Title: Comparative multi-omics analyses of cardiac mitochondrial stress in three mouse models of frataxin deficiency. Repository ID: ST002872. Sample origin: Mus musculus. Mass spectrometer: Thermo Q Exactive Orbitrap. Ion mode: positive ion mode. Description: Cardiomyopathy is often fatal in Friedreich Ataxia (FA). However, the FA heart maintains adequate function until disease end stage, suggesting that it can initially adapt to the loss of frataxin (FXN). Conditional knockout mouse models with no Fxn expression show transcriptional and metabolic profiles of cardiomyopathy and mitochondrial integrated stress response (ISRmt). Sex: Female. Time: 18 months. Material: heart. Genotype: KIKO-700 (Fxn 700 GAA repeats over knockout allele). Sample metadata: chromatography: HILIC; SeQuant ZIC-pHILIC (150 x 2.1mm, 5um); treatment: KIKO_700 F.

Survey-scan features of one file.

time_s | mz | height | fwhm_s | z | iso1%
149 | 166.123 | 3.2e4 | 18 | - | -
149 | 199.108 | 3.0e4 | 45 | - | -
149 | 200.128 | 3.0e4 | 17 | - | -
149 | 304.300 | 2.8e4 | 24 | - | -
151 | 152.107 | 4.0e4 | 29 | - | -
151 | 198.168 | 3.3e4 | 177 | - | -
152 | 418.265 | 6.9e4 | 13 | - | -
152 | 323.170 | 5.0e4 | 9 | - | -
152 | 148.076 | 3.5e4 | 11 | - | -
152 | 343.295 | 2.8e4 | 7 | - | -
153 | 186.113 | 8.1e4 | 15 | - | -
155 | 342.264 | 3.0e5 | 16 | 1 | 21
155 | 277.105 | 8.8e4 | 9 | - | -
155 | 345.283 | 5.2e4 | 17 | - | -
155 | 260.095 | 4.7e4 | 11 | - | -
155 | 146.096 | 4.4e4 | 8 | - | -
155 | 281.971 | 4.2e4 | 153 | - | -
155 | 368.228 | 4.2e4 | 12 | - | -
155 | 297.202 | 4.0e4 | 8 | - | -
155 | 340.197 | 3.5e4 | 13 | - | -
155 | 153.139 | 3.2e4 | 100 | - | -
156 | 174.149 | 1.8e5 | 11 | - | -
156 | 164.107 | 1.5e5 | 13 | - | -
156 | 173.129 | 8.0e4 | 9 | - | -
156 | 160.097 | 6.4e4 | 13 | - | -
156 | 214.141 | 4.4e4 | 9 | - | -
156 | 379.194 | 3.8e4 | 9 | - | -
156 | 238.165 | 3.3e4 | 11 | - | -
156 | 266.186 | 3.2e4 | 11 | - | -
156 | 357.212 | 3.0e4 | 8 | - | -
157 | 148.993 | 1.1e5 | 173 | - | -
157 | 374.238 | 9.8e4 | 9 | - | -
157 | 294.191 | 6.7e4 | 12 | - | -
157 | 182.032 | 3.2e4 | 33 | - | -
159 | 234.206 | 1.5e5 | 12 | 1 | 14
159 | 433.005 | 4.6e4 | 37 | - | -
159 | 180.102 | 3.7e4 | 24 | - | -
159 | 284.972 | 3.4e4 | 18 | - | -
159 | 330.264 | 3.3e4 | 15 | - | -
159 | 127.123 | 2.9e4 | 134 | - | -
